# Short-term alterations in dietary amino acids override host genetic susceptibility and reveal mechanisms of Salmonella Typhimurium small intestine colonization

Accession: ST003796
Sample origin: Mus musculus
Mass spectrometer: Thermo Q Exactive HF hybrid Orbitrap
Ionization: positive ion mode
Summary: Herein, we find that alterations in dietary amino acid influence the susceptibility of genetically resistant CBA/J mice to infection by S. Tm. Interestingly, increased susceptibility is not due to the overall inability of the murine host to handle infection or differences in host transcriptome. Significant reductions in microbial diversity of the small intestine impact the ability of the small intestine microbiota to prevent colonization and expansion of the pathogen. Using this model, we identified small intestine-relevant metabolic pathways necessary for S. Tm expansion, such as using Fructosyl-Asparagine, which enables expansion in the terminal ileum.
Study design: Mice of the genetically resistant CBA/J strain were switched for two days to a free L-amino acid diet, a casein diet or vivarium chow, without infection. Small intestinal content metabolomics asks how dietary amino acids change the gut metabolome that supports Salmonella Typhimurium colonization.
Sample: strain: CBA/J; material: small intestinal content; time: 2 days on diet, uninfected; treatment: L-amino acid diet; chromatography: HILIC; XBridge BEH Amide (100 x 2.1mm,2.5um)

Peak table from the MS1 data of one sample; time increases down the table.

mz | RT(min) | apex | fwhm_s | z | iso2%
522.2860 | 2.27 | 7.2e5 | 23 | - | -
417.1178 | 2.27 | 5.7e5 | 11 | - | -
102.1278 | 2.27 | 1.1e6 | 12 | 1 | -
154.1227 | 2.27 | 5.8e5 | 8 | - | -
197.1285 | 2.27 | 4.7e5 | 8 | - | -
153.0659 | 2.28 | 4.6e5 | 12 | - | -
147.0441 | 2.28 | 1.5e6 | 2 | - | -
184.0605 | 2.28 | 9.4e5 | 3 | - | -
216.1020 | 2.29 | 1.2e6 | 8 | 1 | -
275.1713 | 2.29 | 8.2e5 | 8 | 1 | -
279.1339 | 2.29 | 6.0e5 | 6 | 1 | -
183.1129 | 2.30 | 5.6e5 | 8 | - | -
215.1391 | 2.30 | 1.9e6 | 9 | - | -
138.0914 | 2.30 | 4.5e5 | 11 | - | -
556.2575 | 2.31 | 1.3e6 | 10 | 1 | -
226.0710 | 2.33 | 4.5e5 | 4 | - | -
338.1708 | 2.34 | 8.4e5 | 6 | - | -
151.0391 | 2.34 | 7.3e5 | 5 | - | -
92.0372 | 2.35 | 7.8e5 | 9 | - | -
561.3370 | 2.37 | 5.3e5 | 9 | - | -
520.3297 | 2.37 | 5.0e5 | 16 | - | -
515.2868 | 2.37 | 1.4e6 | 13 | - | -
328.1865 | 2.37 | 5.8e5 | 11 | 1 | -
482.3239 | 2.38 | 1.8e6 | 14 | 1 | -
484.2892 | 2.38 | 5.2e5 | 17 | - | -
478.2926 | 2.39 | 5.9e5 | 17 | - | -
410.1810 | 2.39 | 1.5e6 | 9 | 1 | -
502.3102 | 2.39 | 1.3e6 | 16 | - | -
999.6002 | 2.40 | 2.6e6 | 13 | - | -
995.5690 | 2.40 | 6.5e5 | 12 | 1 | -
240.1230 | 2.40 | 5.0e5 | 7 | - | -
74.0964 | 2.40 | 2.9e6 | 3 | - | -
301.1181 | 2.40 | 1.0e6 | 8 | 1 | -
1000.6035 | 2.41 | 1.5e6 | 14 | - | -
121.0396 | 2.41 | 1.0e6 | 5 | 1 | -
638.3466 | 2.41 | 9.9e5 | 5 | 1 | -
246.1600 | 2.41 | 8.6e5 | 12 | - | -
140.0536 | 2.42 | 2.4e6 | 4 | - | -
581.3547 | 2.43 | 7.7e5 | 15 | - | -
409.1729 | 2.43 | 5.9e5 | 10 | - | -
519.3263 | 2.43 | 2.2e6 | 17 | - | -
478.2621 | 2.43 | 4.5e5 | 19 | - | -
466.2786 | 2.44 | 7.0e5 | 20 | 1 | -
1001.6058 | 2.44 | 5.4e5 | 13 | - | -
121.0283 | 2.44 | 4.7e5 | 4 | - | -
621.2650 | 2.44 | 1.2e6 | 6 | 1 | 11
480.2778 | 2.44 | 7.2e5 | 18 | - | -
484.2997 | 2.44 | 5.4e5 | 20 | - | -
580.3512 | 2.45 | 2.4e6 | 17 | - | -
1013.5792 | 2.45 | 1.1e6 | 17 | - | -
454.2926 | 2.45 | 5.3e5 | 13 | 1 | -
74.0964 | 2.47 | 2.9e6 | 3 | - | -
86.0604 | 2.47 | 5.8e5 | 2 | - | -
218.0958 | 2.48 | 6.3e5 | 8 | - | -
86.0604 | 2.48 | 8.3e5 | 2 | - | -
1014.5827 | 2.48 | 5.6e5 | 16 | 1 | -
556.3301 | 2.49 | 6.4e5 | 15 | 1 | -
147.0764 | 2.49 | 5.6e5 | 4 | - | -
369.1654 | 2.50 | 2.4e6 | 6 | 1 | -
151.0753 | 2.50 | 1.2e6 | 8 | 1 | -
527.2596 | 2.50 | 4.8e5 | 6 | - | -
74.0964 | 2.50 | 2.8e6 | 1 | - | -
184.1081 | 2.51 | 6.0e5 | 9 | 1 | -
339.1548 | 2.51 | 1.4e6 | 5 | - | -
86.0604 | 2.51 | 7.9e5 | 3 | - | -
528.2799 | 2.51 | 4.8e5 | 8 | - | -
158.0812 | 2.51 | 5.8e5 | 4 | - | -
482.2144 | 2.52 | 7.5e5 | 9 | 1 | -
160.1080 | 2.53 | 1.4e6 | 10 | - | -
259.1651 | 2.53 | 5.5e5 | 6 | 1 | -
243.1339 | 2.54 | 1.6e6 | 9 | 1 | -
504.3181 | 2.54 | 1.0e6 | 15 | - | -
316.2116 | 2.54 | 6.4e5 | 8 | - | -
150.0914 | 2.55 | 1.4e6 | 8 | 1 | -
150.0583 | 2.56 | 6.4e5 | 3 | - | -
144.1019 | 2.57 | 5.6e5 | 9 | - | -
560.3354 | 2.58 | 5.0e5 | 6 | - | -
503.3146 | 2.59 | 3.6e6 | 16 | - | -
74.0964 | 2.59 | 3.4e6 | 5 | - | -
116.1069 | 2.59 | 3.0e6 | 7 | 1 | -
150.0584 | 2.59 | 7.4e5 | 6 | 1 | -
86.0604 | 2.59 | 6.4e5 | 7 | - | -
102.1278 | 2.65 | 6.8e5 | 26 | - | -
176.1282 | 2.65 | 1.0e6 | 9 | - | -
176.0740 | 2.65 | 4.6e5 | 10 | 1 | -
100.1122 | 2.69 | 5.7e5 | 8 | 1 | -
374.2536 | 2.71 | 2.4e6 | 10 | 1 | 3
346.2223 | 2.72 | 9.1e5 | 8 | 1 | -
245.0955 | 2.73 | 2.2e6 | 6 | 1 | 5
97.0762 | 2.73 | 9.8e5 | 12 | 1 | -
162.0761 | 2.73 | 6.6e5 | 8 | 1 | -
116.0705 | 2.73 | 6.2e5 | 20 | 1 | -
555.3098 | 2.74 | 6.6e5 | 9 | 1 | -
252.1091 | 2.75 | 2.0e6 | 1 | - | -
299.1237 | 2.75 | 4.7e5 | 6 | - | -
251.1390 | 2.76 | 6.0e5 | 7 | 1 | -
212.1030 | 2.77 | 5.5e5 | 3 | - | -
296.1605 | 2.78 | 2.7e6 | 7 | - | -
279.1339 | 2.78 | 1.3e6 | 6 | 1 | -
158.0813 | 2.78 | 5.7e5 | 6 | - | -
483.3429 | 2.78 | 6.2e5 | 8 | 1 | -
315.1914 | 2.79 | 1.3e6 | 7 | 1 | -
466.3163 | 2.79 | 1.2e6 | 7 | - | -
536.2651 | 2.79 | 9.6e5 | 13 | 1 | 6
180.1019 | 2.79 | 9.2e5 | 8 | 1 | -
246.1700 | 2.79 | 7.0e5 | 9 | 1 | -
177.0911 | 2.79 | 4.5e5 | 10 | - | -
212.1030 | 2.81 | 7.1e5 | 3 | - | -
128.0818 | 2.82 | 8.6e5 | 9 | 1 | -
301.1181 | 2.83 | 5.6e5 | 9 | - | -
136.0619 | 2.83 | 1.7e6 | 4 | 1 | -
491.1886 | 2.84 | 1.1e6 | 9 | - | -
265.1182 | 2.85 | 4.4e5 | 7 | - | -
136.0618 | 2.86 | 1.7e6 | 4 | - | -
92.0372 | 2.86 | 8.6e5 | 39 | - | -
406.2070 | 2.87 | 1.1e6 | 9 | 1 | -
372.2379 | 2.88 | 9.5e5 | 10 | 1 | -
553.2940 | 2.88 | 8.9e5 | 11 | 1 | -
152.0706 | 2.88 | 6.7e5 | 8 | - | -
344.2066 | 2.89 | 1.6e6 | 9 | 1 | -
133.0608 | 2.91 | 2.3e6 | 5 | 1 | -
115.0501 | 2.91 | 1.3e6 | 6 | 1 | -
223.1441 | 2.92 | 5.4e5 | 7 | - | -
90.0553 | 2.92 | 5.0e5 | 6 | - | -
328.1501 | 2.93 | 4.7e5 | 7 | - | -
158.0812 | 2.94 | 1.0e6 | 2 | - | -
210.0873 | 2.95 | 8.4e5 | 2 | - | -
267.1451 | 2.95 | 5.2e5 | 11 | - | -
158.0812 | 2.97 | 1.2e6 | 2 | 1 | -
151.0614 | 2.97 | 5.1e5 | 2 | - | -
302.1961 | 2.97 | 1.1e6 | 7 | - | -
210.1145 | 2.97 | 5.4e5 | 6 | - | -
74.0964 | 2.97 | 3.1e6 | 1 | - | -
245.1496 | 2.98 | 8.0e5 | 6 | - | -
582.3283 | 2.98 | 7.9e5 | 10 | 1 | -
150.0550 | 2.98 | 4.4e5 | 6 | - | -
210.0873 | 2.99 | 1.4e6 | 6 | - | -
541.3022 | 2.99 | 4.9e5 | 9 | - | -
151.0615 | 3.00 | 1.3e6 | 2 | 1 | -
158.0812 | 3.00 | 7.9e5 | 2 | - | -
98.0602 | 3.00 | 6.7e5 | 3 | - | -
468.2494 | 3.00 | 7.8e5 | 19 | - | -
222.0794 | 3.00 | 5.5e5 | 4 | - | -
98.0602 | 3.03 | 7.6e5 | 6 | - | -
151.0615 | 3.03 | 1.8e6 | 3 | - | -
533.3492 | 3.03 | 1.8e6 | 5 | - | -
344.2543 | 3.03 | 1.3e6 | 18 | 1 | -
283.1036 | 3.03 | 1.2e6 | 9 | - | -
83.0608 | 3.03 | 8.2e5 | 8 | - | -
222.0795 | 3.03 | 4.4e5 | 4 | - | -
140.0819 | 3.04 | 5.5e5 | 8 | - | -
118.0861 | 3.04 | 4.9e5 | 35 | - | -
215.1027 | 3.06 | 6.1e5 | 5 | - | -
272.1240 | 3.07 | 9.4e5 | 6 | - | -
126.0219 | 3.08 | 1.3e6 | 2 | - | -
533.2943 | 3.09 | 8.3e5 | 11 | - | -
774.4459 | 3.09 | 7.1e5 | 1 | - | -
283.1076 | 3.12 | 1.3e6 | 10 | 1 | -
519.2979 | 3.12 | 9.2e5 | 17 | - | -
126.0219 | 3.12 | 1.5e6 | 2 | - | -
500.2841 | 3.12 | 1.4e6 | 17 | 1 | -
99.0918 | 3.12 | 6.3e5 | 7 | - | -
534.3094 | 3.12 | 5.8e5 | 2 | - | -
262.1648 | 3.12 | 4.8e5 | 6 | - | -
436.1601 | 3.13 | 2.0e6 | 11 | 1 | -
244.1543 | 3.13 | 8.4e5 | 6 | 1 | -
516.3171 | 3.13 | 7.1e5 | 12 | - | -
559.3408 | 3.13 | 8.6e5 | 16 | 1 | -
1041.6062 | 3.13 | 4.8e5 | 6 | - | -
1048.6167 | 3.14 | 3.0e6 | 16 | 1 | -
439.2420 | 3.14 | 1.4e6 | 18 | - | -
1041.1053 | 3.14 | 9.5e5 | 13 | 1 | -
114.6190 | 3.14 | 8.7e5 | 16 | - | -
126.0219 | 3.14 | 1.6e6 | 3 | - | -
782.4580 | 3.14 | 1.2e6 | 8 | - | -
133.3308 | 3.14 | 1.1e6 | 17 | - | -
497.3044 | 3.14 | 1.1e6 | 16 | - | -
560.3350 | 3.14 | 5.2e5 | 16 | - | -
137.0458 | 3.15 | 1.1e6 | 3 | - | -
280.1736 | 3.15 | 6.0e5 | 8 | - | -
91.0545 | 3.15 | 5.3e5 | 18 | - | -
1034.5934 | 3.15 | 1.9e6 | 16 | - | -
773.9442 | 3.16 | 7.0e5 | 7 | 1 | -
782.9593 | 3.16 | 9.4e5 | 15 | 2 | -
533.3629 | 3.16 | 5.3e5 | 9 | - | -
536.3246 | 3.17 | 3.6e6 | 18 | - | -
1040.6049 | 3.17 | 1.2e6 | 15 | - | -
534.3526 | 3.17 | 5.4e5 | 4 | - | -
158.1540 | 3.17 | 4.7e5 | 8 | - | -
279.1703 | 3.17 | 3.6e6 | 8 | - | -
1030.5778 | 3.17 | 7.6e5 | 15 | - | -
365.1470 | 3.18 | 6.6e5 | 8 | - | -
1032.0916 | 3.18 | 8.0e5 | 11 | - | -
114.7304 | 3.18 | 4.8e5 | 15 | - | -
74.0964 | 3.18 | 1.9e6 | 4 | - | -
318.1811 | 3.19 | 9.7e5 | 9 | - | -
533.2935 | 3.19 | 6.2e5 | 4 | - | -
366.1548 | 3.20 | 8.9e5 | 8 | - | -
301.1757 | 3.20 | 8.0e5 | 7 | - | -
533.3064 | 3.20 | 2.6e6 | 16 | - | -
137.0459 | 3.20 | 1.4e6 | 6 | - | -
463.2705 | 3.20 | 1.3e6 | 19 | - | -
483.2769 | 3.20 | 6.1e5 | 17 | - | -
276.0172 | 3.20 | 5.1e5 | 4 | - | -
92.0372 | 3.21 | 8.5e5 | 6 | - | -
271.1287 | 3.21 | 4.6e5 | 9 | - | -
482.2841 | 3.21 | 1.9e6 | 20 | - | -
126.0219 | 3.21 | 1.6e6 | 2 | - | -
1040.1031 | 3.21 | 1.0e6 | 13 | - | -
537.3274 | 3.22 | 6.7e5 | 15 | - | -
159.1169 | 3.22 | 5.1e5 | 16 | - | -
532.3136 | 3.23 | 2.9e6 | 19 | - | -
533.3016 | 3.23 | 2.1e6 | 17 | 1 | -
482.2735 | 3.23 | 2.0e6 | 19 | - | -
154.0975 | 3.23 | 1.9e6 | 5 | 1 | -
133.3291 | 3.23 | 1.8e6 | 20 | - | -
500.2947 | 3.23 | 1.6e6 | 17 | - | -
229.1184 | 3.23 | 1.3e6 | 6 | - | -
533.3562 | 3.23 | 9.1e5 | 17 | - | -
1035.5941 | 3.23 | 6.2e5 | 13 | 1 | -
118.1225 | 3.23 | 6.1e5 | 8 | - | -
496.2723 | 3.23 | 5.6e5 | 16 | - | -
423.1981 | 3.23 | 5.5e5 | 8 | - | -
561.3565 | 3.23 | 5.4e5 | 23 | - | -
133.5799 | 3.23 | 5.1e5 | 19 | - | -
275.1600 | 3.23 | 4.9e5 | 6 | - | -
1029.5747 | 3.23 | 1.2e6 | 17 | - | -
515.2867 | 3.23 | 1.1e6 | 17 | - | -
536.4583 | 3.23 | 5.4e5 | 18 | - | -
530.2199 | 3.23 | 5.3e5 | 19 | - | -
533.3493 | 3.24 | 1.7e6 | 3 | - | -
154.0975 | 3.26 | 1.8e6 | 3 | - | -
232.1543 | 3.26 | 1.2e6 | 7 | - | -
514.2834 | 3.27 | 3.8e6 | 17 | - | -
74.0964 | 3.27 | 2.3e6 | 4 | - | -
654.3416 | 3.27 | 4.7e5 | 6 | 1 | -
104.1070 | 3.27 | 7.3e5 | 8 | - | -
257.1131 | 3.27 | 4.6e5 | 5 | - | -
170.0924 | 3.29 | 7.6e5 | 8 | - | -
547.3409 | 3.29 | 1.8e6 | 16 | - | -
300.1553 | 3.29 | 4.9e5 | 7 | - | -
245.1860 | 3.30 | 3.7e6 | 9 | 1 | -
530.3151 | 3.30 | 5.2e5 | 17 | - | -
548.3444 | 3.31 | 6.3e5 | 11 | - | -
433.1339 | 3.32 | 2.3e6 | 5 | 1 | -
297.1226 | 3.32 | 1.4e6 | 4 | - | -
358.2446 | 3.34 | 4.8e5 | 3 | - | -
434.1702 | 3.36 | 5.2e5 | 5 | - | -
546.1927 | 3.36 | 7.0e5 | 4 | 1 | -
321.1113 | 3.36 | 5.4e5 | 7 | - | -
395.2035 | 3.37 | 7.9e5 | 6 | - | -
227.1198 | 3.37 | 7.5e5 | 3 | - | -
282.1447 | 3.38 | 7.5e5 | 8 | - | -
136.0482 | 3.39 | 6.1e5 | 11 | - | -
458.2018 | 3.40 | 1.9e6 | 8 | 1 | -
742.4162 | 3.41 | 2.4e6 | 9 | 1 | -
539.3225 | 3.41 | 1.7e6 | 16 | 1 | -
113.7582 | 3.41 | 1.2e6 | 10 | - | -
114.3752 | 3.41 | 1.1e6 | 11 | - | -
114.3766 | 3.41 | 5.4e5 | 11 | - | -
74.0964 | 3.42 | 3.3e6 | 9 | - | -
228.1222 | 3.42 | 2.2e6 | 8 | - | -
631.3647 | 3.42 | 4.6e5 | 10 | - | -
113.7568 | 3.43 | 6.5e5 | 11 | - | -
94.0654 | 3.43 | 3.2e6 | 8 | - | -
530.2975 | 3.44 | 1.1e6 | 15 | - | -
166.0723 | 3.45 | 2.0e6 | 2 | - | -
462.2330 | 3.46 | 4.6e5 | 9 | - | -
92.0372 | 3.46 | 8.1e5 | 21 | - | -
512.2675 | 3.46 | 1.0e6 | 14 | - | -
366.1518 | 3.48 | 2.2e6 | 5 | - | -
279.1310 | 3.49 | 7.3e5 | 5 | 1 | -
174.1489 | 3.50 | 3.0e6 | 4 | - | -
137.0458 | 3.50 | 2.7e6 | 3 | - | -
210.1125 | 3.50 | 8.1e5 | 7 | 1 | -
447.0920 | 3.51 | 1.9e6 | 8 | - | -
449.2757 | 3.51 | 4.9e5 | 6 | - | -
265.1546 | 3.52 | 8.5e5 | 8 | 1 | -
174.1489 | 3.52 | 3.0e6 | 1 | 1 | -
200.1030 | 3.52 | 1.6e6 | 6 | - | -
445.1127 | 3.52 | 1.2e6 | 8 | - | -
137.0459 | 3.53 | 3.3e6 | 3 | 1 | -
342.2386 | 3.54 | 1.5e6 | 9 | - | -
261.0903 | 3.55 | 1.6e6 | 5 | 1 | -
448.0955 | 3.55 | 4.5e5 | 6 | - | -
312.1301 | 3.56 | 9.3e5 | 7 | - | -
137.0458 | 3.57 | 1.7e6 | 1 | - | -
157.1012 | 3.57 | 4.9e5 | 2 | - | -
330.2385 | 3.57 | 1.0e6 | 6 | 1 | -
560.3352 | 3.57 | 4.5e5 | 10 | - | -
534.3526 | 3.59 | 9.8e5 | 2 | - | -
533.2792 | 3.60 | 7.0e5 | 6 | - | -
533.3447 | 3.62 | 1.8e6 | 6 | - | -
141.0699 | 3.63 | 5.8e5 | 3 | - | -
516.3210 | 3.63 | 5.7e5 | 3 | - | -
464.2633 | 3.64 | 7.4e5 | 18 | - | -
141.0699 | 3.65 | 7.1e5 | 2 | - | -
142.0778 | 3.65 | 7.7e5 | 18 | - | -
680.4799 | 3.66 | 5.8e5 | 9 | - | -
533.2298 | 3.66 | 5.3e5 | 2 | - | -
533.3761 | 3.67 | 1.0e6 | 5 | 1 | -
533.2683 | 3.67 | 8.9e5 | 1 | - | -
1033.0926 | 3.67 | 6.9e5 | 11 | - | -
533.3829 | 3.68 | 6.9e5 | 2 | - | -
518.2949 | 3.68 | 3.8e6 | 24 | - | -
533.2813 | 3.68 | 8.8e5 | 3 | - | -
126.0219 | 3.69 | 1.7e6 | 17 | - | -
157.1013 | 3.69 | 1.3e6 | 17 | - | -
143.0856 | 3.69 | 8.9e5 | 17 | - | -
171.1168 | 3.69 | 6.8e5 | 12 | - | -
129.0698 | 3.69 | 6.1e5 | 18 | - | -
209.1325 | 3.69 | 2.5e6 | 17 | - | -
131.0855 | 3.69 | 6.6e5 | 4 | - | -
119.0855 | 3.69 | 6.5e5 | 4 | - | -
319.2420 | 3.69 | 6.1e5 | 12 | - | -
337.2524 | 3.70 | 1.4e6 | 17 | 1 | -
145.1012 | 3.70 | 6.7e5 | 6 | - | -
501.2877 | 3.71 | 8.1e5 | 12 | - | -
533.2516 | 3.71 | 5.0e5 | 5 | - | -
530.2199 | 3.71 | 1.4e6 | 19 | - | -
159.1169 | 3.71 | 7.8e5 | 6 | - | -
185.1326 | 3.71 | 6.2e5 | 17 | - | -
210.1359 | 3.71 | 5.2e5 | 16 | - | -
537.4701 | 3.71 | 4.6e5 | 19 | - | -
536.4583 | 3.71 | 1.4e6 | 19 | - | -
534.3043 | 3.71 | 1.3e6 | 10 | - | -
530.2065 | 3.71 | 8.2e5 | 19 | - | -
91.0545 | 3.71 | 8.1e5 | 19 | - | -
533.4111 | 3.71 | 7.1e5 | 2 | - | -
533.2338 | 3.71 | 6.7e5 | 2 | - | -
175.1482 | 3.71 | 4.5e5 | 2 | - | -
533.3913 | 3.71 | 4.4e5 | 6 | - | -
533.0941 | 3.72 | 5.3e5 | 17 | - | -
516.3192 | 3.72 | 5.6e5 | 2 | - | -
130.0975 | 3.73 | 2.1e6 | 3 | - | -
155.0856 | 3.73 | 8.6e5 | 17 | - | -
533.5504 | 3.73 | 5.3e5 | 19 | - | -
533.3563 | 3.74 | 2.0e6 | 18 | 1 | -
110.0599 | 3.74 | 5.2e5 | 5 | - | -
516.2763 | 3.74 | 6.6e5 | 16 | - | -
179.0856 | 3.74 | 4.6e5 | 13 | - | -
533.3699 | 3.74 | 9.0e5 | 8 | - | -
213.1638 | 3.74 | 4.5e5 | 13 | - | -
537.3275 | 3.75 | 1.6e6 | 20 | - | -
534.3526 | 3.75 | 1.5e6 | 2 | - | -
133.3308 | 3.76 | 2.9e6 | 18 | - | -
500.2948 | 3.76 | 2.4e6 | 18 | 1 | -
130.0975 | 3.76 | 2.2e6 | 5 | - | -
500.2841 | 3.76 | 2.1e6 | 18 | - | -
104.1070 | 3.76 | 1.1e6 | 1 | - | -
133.5815 | 3.76 | 7.3e5 | 18 | - | -
114.6203 | 3.76 | 4.5e5 | 13 | - | -
174.1237 | 3.76 | 3.0e6 | 2 | - | -
534.3045 | 3.76 | 1.4e6 | 9 | - | -
519.2979 | 3.76 | 1.3e6 | 20 | - | -
128.0620 | 3.76 | 8.7e5 | 15 | - | -
169.1012 | 3.76 | 7.6e5 | 15 | - | -
119.0855 | 3.76 | 6.6e5 | 9 | - | -
1041.1054 | 3.77 | 2.3e6 | 15 | - | -
1035.5941 | 3.77 | 9.6e5 | 16 | - | -
533.1007 | 3.77 | 4.4e5 | 19 | - | -
114.6190 | 3.78 | 1.7e6 | 17 | - | -
114.7305 | 3.78 | 9.2e5 | 16 | - | -
145.1012 | 3.78 | 8.3e5 | 6 | - | -
133.5799 | 3.78 | 1.3e6 | 19 | - | -
227.1430 | 3.78 | 1.2e6 | 16 | - | -
183.1169 | 3.78 | 1.2e6 | 16 | - | -
199.1482 | 3.78 | 8.9e5 | 17 | - | -
105.0699 | 3.78 | 8.0e5 | 14 | - | -
116.5108 | 3.78 | 5.7e5 | 16 | - | -
1040.1035 | 3.79 | 3.1e6 | 14 | - | -
141.0699 | 3.79 | 7.0e5 | 12 | - | -
129.0725 | 3.79 | 6.9e5 | 21 | - | -
1042.1063 | 3.79 | 6.8e5 | 11 | - | -
533.5572 | 3.79 | 5.3e5 | 5 | 1 | -
208.0639 | 3.79 | 8.0e5 | 15 | - | -
159.1169 | 3.79 | 7.0e5 | 8 | - | -
559.3406 | 3.80 | 1.1e6 | 19 | - | -
181.0529 | 3.80 | 5.8e5 | 4 | - | -
1034.5935 | 3.81 | 3.5e6 | 16 | - | -
231.1339 | 3.81 | 1.9e6 | 7 | 1 | -
533.2745 | 3.81 | 8.4e5 | 4 | 1 | -
533.2359 | 3.81 | 5.7e5 | 3 | - | -
1032.0915 | 3.82 | 1.3e6 | 16 | - | -
1040.6049 | 3.82 | 3.2e6 | 14 | 1 | 7
1049.1182 | 3.82 | 1.9e6 | 12 | - | -
533.2947 | 3.83 | 2.3e6 | 16 | - | -
516.2791 | 3.83 | 6.6e5 | 18 | - | -
211.1482 | 3.83 | 5.3e5 | 15 | - | -
531.2145 | 3.83 | 4.4e5 | 18 | - | -
533.3628 | 3.83 | 1.1e6 | 18 | - | -
515.3159 | 3.84 | 8.9e5 | 21 | - | -
115.0541 | 3.84 | 5.0e5 | 13 | - | -
227.1430 | 3.86 | 6.8e5 | 3 | - | -
534.3568 | 3.88 | 7.5e5 | 4 | - | -
534.3095 | 3.88 | 7.6e5 | 2 | - | -
316.1756 | 3.90 | 4.5e5 | 2 | - | -
196.0970 | 3.90 | 6.2e5 | 7 | - | -
143.1180 | 3.91 | 6.7e5 | 4 | - | -
104.3777 | 3.91 | 4.8e5 | 7 | - | -
